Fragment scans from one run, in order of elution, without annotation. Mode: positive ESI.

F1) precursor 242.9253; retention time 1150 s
Peak m/z | rel. int.
106.9508 | 100.00
180.0632 | 70.76
183.1170 | 54.52
187.1484 | 48.99
197.1326 | 45.45
95.0856 | 44.92
225.1646 | 43.08
201.1283 | 41.48
236.0298 | 38.11
144.8656 | 37.13
93.9604 | 35.03
55.0272 | 34.51

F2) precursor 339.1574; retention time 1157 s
Peak m/z | rel. int.
142.9388 | 100.00
339.1573 | 48.34
62.9819 | 8.29
57.0702 | 5.26
83.0858 | 4.86
321.1823 | 4.33
97.1015 | 4.04
95.0858 | 3.55
121.1014 | 3.19
71.0857 | 3.18
69.0700 | 3.02

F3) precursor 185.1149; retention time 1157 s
Peak m/z | rel. int.
185.1154 | 100.00
139.0424 | 9.41
129.0187 | 7.91
157.1017 | 7.42
143.0860 | 3.82
170.1094 | 3.69
168.9812 | 3.38
175.2164 | 3.25
146.1873 | 3.14
125.9333 | 2.99
94.1106 | 2.97

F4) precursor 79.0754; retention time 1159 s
Peak m/z | rel. int.
63.9979 | 100.00
61.0109 | 34.22
62.0187 | 8.56
62.9901 | 3.52

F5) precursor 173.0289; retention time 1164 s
Peak m/z | rel. int.
159.0134 | 100.00
173.0292 | 26.48
130.9821 | 9.55
144.9977 | 9.50
156.9978 | 5.72
116.9663 | 4.83

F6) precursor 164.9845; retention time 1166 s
Peak m/z | rel. int.
119.0191 | 100.00
133.0348 | 34.06
137.0297 | 28.81
101.0085 | 14.89
105.0035 | 10.14
151.0455 | 10.03
104.9635 | 7.32
86.9929 | 5.96
123.0139 | 3.57
122.9739 | 3.35
68.9822 | 3.23

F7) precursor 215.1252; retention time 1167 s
Peak m/z | rel. int.
215.1256 | 100.00
159.1171 | 2.08
145.1013 | 1.93
173.1324 | 1.51
131.0855 | 1.11
74.0963 | 1.06
187.1486 | 0.88
173.0963 | 0.83
70.9959 | 0.64
133.0101 | 0.64
78.0825 | 0.63
102.0956 | 0.58

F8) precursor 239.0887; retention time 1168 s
Peak m/z | rel. int.
239.0894 | 100.00
91.0544 | 6.83
90.9768 | 6.01
141.1406 | 3.53
81.0701 | 3.46
151.8815 | 3.41
95.0856 | 3.23
81.9849 | 2.86

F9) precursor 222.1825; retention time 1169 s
Peak m/z | rel. int.
222.1853 | 100.00
177.8888 | 6.37

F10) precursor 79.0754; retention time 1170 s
Peak m/z | rel. int.
63.9979 | 100.00
61.0108 | 34.87
62.0187 | 8.46
62.9901 | 3.75

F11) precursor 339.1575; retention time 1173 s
Peak m/z | rel. int.
142.9388 | 100.00
339.1575 | 36.57
62.9820 | 6.12
83.0856 | 4.87
69.0700 | 4.49
97.1014 | 4.35
109.1013 | 3.27

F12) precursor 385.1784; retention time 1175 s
Peak m/z | rel. int.
385.1786 | 100.00
317.2068 | 7.80
343.1641 | 3.30
62.9819 | 1.98
367.2648 | 1.77
95.0856 | 1.55
367.2244 | 1.50
267.3371 | 1.35
324.3265 | 1.32
225.1376 | 1.30
339.1933 | 1.25
328.3931 | 1.23
142.8987 | 1.18

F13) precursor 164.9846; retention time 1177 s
Peak m/z | rel. int.
119.0192 | 100.00
133.0348 | 38.50
137.0298 | 30.18
101.0086 | 14.77
105.0035 | 13.01
151.0456 | 11.64
104.9637 | 8.94
86.9929 | 5.41
122.9743 | 3.70
68.9824 | 3.23

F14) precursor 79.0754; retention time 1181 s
Peak m/z | rel. int.
63.9979 | 100.00
61.0109 | 34.61
62.0187 | 8.00
62.9901 | 3.45

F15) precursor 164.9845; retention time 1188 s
Peak m/z | rel. int.
119.0191 | 100.00
133.0348 | 39.87
137.0297 | 32.35
101.0086 | 14.99
105.0035 | 13.39
151.0455 | 10.78
104.9636 | 6.95
86.9929 | 5.11
123.0142 | 3.94
122.9741 | 3.45

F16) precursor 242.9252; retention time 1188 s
Peak m/z | rel. int.
106.9509 | 100.00
85.9144 | 30.10
215.1068 | 27.79
159.1168 | 27.62
69.9987 | 27.34
156.0337 | 26.70
213.2000 | 26.58
188.8076 | 25.64
71.9824 | 24.91

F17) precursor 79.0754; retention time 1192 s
Peak m/z | rel. int.
63.9979 | 100.00
61.0108 | 34.20
62.0187 | 8.97
62.9901 | 3.61

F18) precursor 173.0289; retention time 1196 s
Peak m/z | rel. int.
159.0134 | 100.00
173.0291 | 29.64
144.9976 | 10.60
130.9820 | 9.46
156.9978 | 6.05
116.9664 | 5.92

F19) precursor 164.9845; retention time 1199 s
Peak m/z | rel. int.
119.0191 | 100.00
133.0347 | 37.48
137.0297 | 32.01
101.0085 | 13.56
151.0453 | 12.68
105.0035 | 11.92
104.9635 | 7.45
86.9929 | 4.05

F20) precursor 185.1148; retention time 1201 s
Peak m/z | rel. int.
185.1152 | 100.00
129.0184 | 13.05
139.0422 | 12.24
57.0703 | 5.02
56.9251 | 4.79
82.0588 | 4.62
56.9172 | 3.69
93.8783 | 3.67

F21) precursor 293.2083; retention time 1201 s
Peak m/z | rel. int.
293.2085 | 100.00
191.0835 | 4.96
72.0697 | 4.48
119.1408 | 4.48

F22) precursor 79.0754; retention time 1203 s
Peak m/z | rel. int.
63.9979 | 100.00
61.0108 | 33.78
62.0187 | 8.30
62.9901 | 3.67

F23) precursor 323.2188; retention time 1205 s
Peak m/z | rel. int.
323.2195 | 100.00
62.9820 | 6.87
209.8076 | 6.56
50.9731 | 4.28
277.2279 | 4.14
184.1790 | 3.96
75.0740 | 3.94
182.8911 | 3.75
65.0973 | 3.35

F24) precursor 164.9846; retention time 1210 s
Peak m/z | rel. int.
119.0191 | 100.00
133.0348 | 36.52
137.0298 | 27.98
101.0085 | 13.45
105.0034 | 10.92
151.0454 | 9.91
86.9929 | 4.56
68.9824 | 4.56
104.9636 | 4.37

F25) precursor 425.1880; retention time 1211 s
Peak m/z | rel. int.
425.1882 | 100.00
365.1938 | 96.64
281.1362 | 31.59
357.1469 | 10.40
309.1311 | 7.77
369.1523 | 5.59
207.0628 | 5.16
327.1417 | 4.72
80.9480 | 3.75
383.2042 | 3.60

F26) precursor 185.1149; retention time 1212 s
Peak m/z | rel. int.
185.1152 | 100.00
139.0425 | 11.31
129.0185 | 4.99
51.0520 | 4.31

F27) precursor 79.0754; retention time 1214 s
Peak m/z | rel. int.
63.9979 | 100.00
61.0108 | 34.19
62.0187 | 8.97
62.9901 | 3.45

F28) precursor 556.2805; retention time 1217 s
Peak m/z | rel. int.
301.1122 | 100.00
89.0599 | 47.39
133.0861 | 25.12
345.1384 | 6.82
217.0182 | 6.34
177.1125 | 3.20

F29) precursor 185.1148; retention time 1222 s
Peak m/z | rel. int.
185.1153 | 100.00
139.0422 | 7.77
129.0182 | 7.01
157.1022 | 3.86
159.9702 | 3.86
85.0074 | 3.59

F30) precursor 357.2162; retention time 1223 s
Peak m/z | rel. int.
321.2405 | 100.00
62.9820 | 8.75
290.3058 | 5.21
101.9183 | 5.06
128.9970 | 4.74
128.1100 | 4.51
58.9252 | 4.33
60.9944 | 4.15

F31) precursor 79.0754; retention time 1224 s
Peak m/z | rel. int.
63.9979 | 100.00
61.0108 | 34.17
62.0187 | 8.48
62.9901 | 3.82

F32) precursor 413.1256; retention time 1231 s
Peak m/z | rel. int.
413.1262 | 100.00
301.1414 | 20.65
189.0159 | 8.69
171.0053 | 5.02
80.9479 | 1.99
345.2371 | 1.49
211.7700 | 1.47
62.9820 | 1.22
82.9448 | 1.20
75.0410 | 1.09
111.0442 | 0.95
185.9687 | 0.89
143.1611 | 0.88
82.0265 | 0.88
235.7623 | 0.87
277.7016 | 0.87
66.0924 | 0.83
82.0180 | 0.74

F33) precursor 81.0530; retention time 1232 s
Peak m/z | rel. int.
81.0530 | 100.00
65.9937 | 23.17
63.0067 | 8.82
79.0544 | 2.40
64.0145 | 2.14
64.9860 | 0.81

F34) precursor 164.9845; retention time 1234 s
Peak m/z | rel. int.
119.0192 | 100.00
133.0348 | 36.65
137.0297 | 31.84
101.0086 | 13.85
151.0455 | 10.42
105.0035 | 9.66
104.9635 | 5.01
86.9928 | 4.52
68.9824 | 3.28

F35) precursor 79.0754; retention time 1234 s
Peak m/z | rel. int.
63.9979 | 100.00
61.0108 | 33.95
62.0187 | 8.15
62.9901 | 3.51

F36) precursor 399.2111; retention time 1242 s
Peak m/z | rel. int.
296.2950 | 100.00
399.2124 | 44.85
57.0702 | 25.26
156.1385 | 7.58
100.0758 | 4.04
243.0724 | 3.24

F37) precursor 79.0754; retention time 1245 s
Peak m/z | rel. int.
63.9979 | 100.00
61.0109 | 34.40
62.0187 | 8.21
62.9901 | 3.60

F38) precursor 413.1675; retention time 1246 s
Peak m/z | rel. int.
345.1804 | 100.00
90.9768 | 43.90
363.1908 | 35.96
301.1411 | 14.66
189.0161 | 7.20
377.2067 | 5.06
171.0056 | 4.22

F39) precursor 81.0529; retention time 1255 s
Peak m/z | rel. int.
81.0530 | 100.00
65.9937 | 23.56
63.0067 | 8.82
64.0145 | 2.38
79.0543 | 1.84
54.0422 | 0.77

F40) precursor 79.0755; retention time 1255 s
Peak m/z | rel. int.
63.9979 | 100.00
61.0109 | 34.47
62.0187 | 8.10
62.9901 | 3.47

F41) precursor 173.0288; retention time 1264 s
Peak m/z | rel. int.
159.0134 | 100.00
173.0291 | 28.76
144.9976 | 11.77
130.9820 | 9.61
156.9976 | 5.27
116.9663 | 5.09

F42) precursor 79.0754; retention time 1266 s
Peak m/z | rel. int.
63.9979 | 100.00
61.0108 | 34.32
62.0187 | 8.69
62.9901 | 3.62

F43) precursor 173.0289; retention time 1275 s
Peak m/z | rel. int.
159.0134 | 100.00
173.0292 | 23.67
144.9977 | 9.72
130.9821 | 9.16
156.9977 | 5.85
116.9664 | 5.60

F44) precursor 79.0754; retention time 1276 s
Peak m/z | rel. int.
63.9979 | 100.00
61.0109 | 34.65
62.0187 | 8.46
62.9901 | 3.95

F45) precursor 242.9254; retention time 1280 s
Peak m/z | rel. int.
106.9508 | 100.00
66.0812 | 18.46
140.8311 | 16.35

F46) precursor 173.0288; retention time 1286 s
Peak m/z | rel. int.
159.0134 | 100.00
173.0291 | 25.27
144.9977 | 9.98
130.9820 | 9.85
156.9977 | 6.24
116.9664 | 4.74

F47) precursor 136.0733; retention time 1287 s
Peak m/z | rel. int.
136.0761 | 100.00
76.0276 | 16.18
54.9267 | 16.15
94.0291 | 15.93
126.9813 | 13.47
57.0673 | 11.90

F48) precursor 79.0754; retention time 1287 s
Peak m/z | rel. int.
63.9979 | 100.00
61.0109 | 34.63
62.0187 | 8.29
62.9901 | 3.37

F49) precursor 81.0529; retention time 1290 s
Peak m/z | rel. int.
81.0530 | 100.00
65.9937 | 25.98
63.0067 | 8.51
79.0544 | 2.50
64.0145 | 1.66
54.0423 | 1.03
64.9858 | 0.95

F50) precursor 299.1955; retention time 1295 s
Peak m/z | rel. int.
299.1963 | 100.00
211.2511 | 4.03
111.1262 | 3.28
80.9751 | 2.71

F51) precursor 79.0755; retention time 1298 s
Peak m/z | rel. int.
63.9979 | 100.00
61.0109 | 33.83
62.0187 | 8.50
62.9901 | 3.64

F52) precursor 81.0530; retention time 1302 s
Peak m/z | rel. int.
81.0530 | 100.00
65.9937 | 24.24
63.0067 | 8.48
79.0543 | 2.56
64.0145 | 1.90
54.0422 | 0.91
53.0388 | 0.75
64.9859 | 0.74

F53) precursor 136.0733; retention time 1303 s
Peak m/z | rel. int.
136.0758 | 100.00
94.0656 | 15.97
91.0544 | 15.60
77.0533 | 12.61

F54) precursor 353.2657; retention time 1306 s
Peak m/z | rel. int.
353.2661 | 100.00
308.2948 | 20.13
90.9769 | 18.81
80.9480 | 11.58
217.0813 | 8.77
176.2159 | 6.26
204.9967 | 6.02
284.9623 | 6.00
214.7641 | 5.79
103.1335 | 5.43

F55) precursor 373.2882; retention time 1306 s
Peak m/z | rel. int.
208.9337 | 100.00
91.0576 | 91.77
313.1986 | 80.19
82.0798 | 74.05
275.8109 | 72.74
71.0546 | 69.18
66.0176 | 67.23

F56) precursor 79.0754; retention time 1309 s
Peak m/z | rel. int.
63.9979 | 100.00
61.0109 | 34.03
62.0187 | 8.29
62.9901 | 3.53

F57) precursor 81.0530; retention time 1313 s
Peak m/z | rel. int.
81.0530 | 100.00
65.9937 | 24.77
63.0067 | 8.11
79.0543 | 2.02
64.0145 | 1.90
64.9860 | 0.80
54.0423 | 0.76

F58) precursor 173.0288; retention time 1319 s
Peak m/z | rel. int.
159.0134 | 100.00
173.0292 | 27.20
144.9977 | 10.39
130.9820 | 8.41
156.9977 | 6.06
116.9664 | 5.64

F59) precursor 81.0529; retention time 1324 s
Peak m/z | rel. int.
81.0529 | 100.00
65.9937 | 25.29
63.0067 | 8.30
64.0144 | 2.22
79.0543 | 1.65

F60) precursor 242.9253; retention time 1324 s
Peak m/z | rel. int.
106.9508 | 100.00
180.0631 | 17.70
169.0817 | 14.21

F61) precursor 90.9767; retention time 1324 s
Peak m/z | rel. int.
65.0388 | 100.00
87.5366 | 31.70
52.5928 | 30.28
54.5653 | 26.91
64.5544 | 25.99
69.4552 | 25.25
82.7439 | 23.49
68.5949 | 23.44

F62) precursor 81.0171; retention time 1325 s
Peak m/z | rel. int.
81.0172 | 100.00
65.9937 | 62.37
63.0067 | 21.85
64.0145 | 4.39
79.0544 | 3.08

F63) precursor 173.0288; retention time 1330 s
Peak m/z | rel. int.
159.0134 | 100.00
173.0291 | 28.01
144.9978 | 10.52
130.9821 | 8.28
156.9977 | 6.91
116.9664 | 5.50

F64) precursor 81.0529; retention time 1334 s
Peak m/z | rel. int.
81.0530 | 100.00
65.9937 | 21.39
63.0067 | 7.30
64.0145 | 1.88
79.0543 | 1.46

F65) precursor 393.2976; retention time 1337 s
Peak m/z | rel. int.
393.2980 | 100.00
281.1728 | 10.64

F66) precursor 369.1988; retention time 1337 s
Peak m/z | rel. int.
301.2118 | 100.00
90.9769 | 19.91
327.0785 | 6.11
135.1171 | 4.99
161.1327 | 4.35
95.0857 | 4.34
109.1014 | 4.13
147.1172 | 3.61
81.0701 | 3.07

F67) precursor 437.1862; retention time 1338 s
Peak m/z | rel. int.
301.2117 | 100.00
90.9768 | 43.68

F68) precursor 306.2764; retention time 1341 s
Peak m/z | rel. int.
306.2780 | 100.00
208.9194 | 96.71
90.9769 | 49.85
50.9920 | 39.21
202.0109 | 38.54
187.9940 | 37.41
94.9924 | 35.32

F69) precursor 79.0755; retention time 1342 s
Peak m/z | rel. int.
63.9979 | 100.00
61.0109 | 33.18
62.0187 | 8.63
62.9901 | 3.57

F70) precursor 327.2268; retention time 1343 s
Peak m/z | rel. int.
327.2274 | 100.00
57.0702 | 2.16
89.0598 | 2.02
243.1615 | 1.32
133.8731 | 1.31
166.0706 | 1.26
261.8108 | 1.24
66.0756 | 1.19
291.9129 | 1.10
86.0383 | 1.10

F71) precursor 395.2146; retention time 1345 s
Peak m/z | rel. int.
327.2274 | 100.00
90.9769 | 13.48
327.1000 | 3.23

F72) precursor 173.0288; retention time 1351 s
Peak m/z | rel. int.
159.0134 | 100.00
173.0291 | 27.37
144.9977 | 9.96
130.9820 | 9.69
156.9979 | 6.34
116.9663 | 5.91

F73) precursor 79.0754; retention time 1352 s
Peak m/z | rel. int.
63.9979 | 100.00
61.0109 | 33.84
62.0187 | 8.13
62.9901 | 3.45

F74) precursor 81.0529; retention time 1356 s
Peak m/z | rel. int.
81.0530 | 100.00
65.9937 | 26.12
63.0067 | 8.52
64.0145 | 1.86
79.0544 | 1.44
54.0422 | 0.97

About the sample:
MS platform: Q Exactive HF
Run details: method: LC-HRMS Q Exactive HF, positive mode; setting: river, Luxembourg monitoring; extract: solid-phase extraction (HLB disk), acetonitrile/water 10:90; material: river surface water
Title: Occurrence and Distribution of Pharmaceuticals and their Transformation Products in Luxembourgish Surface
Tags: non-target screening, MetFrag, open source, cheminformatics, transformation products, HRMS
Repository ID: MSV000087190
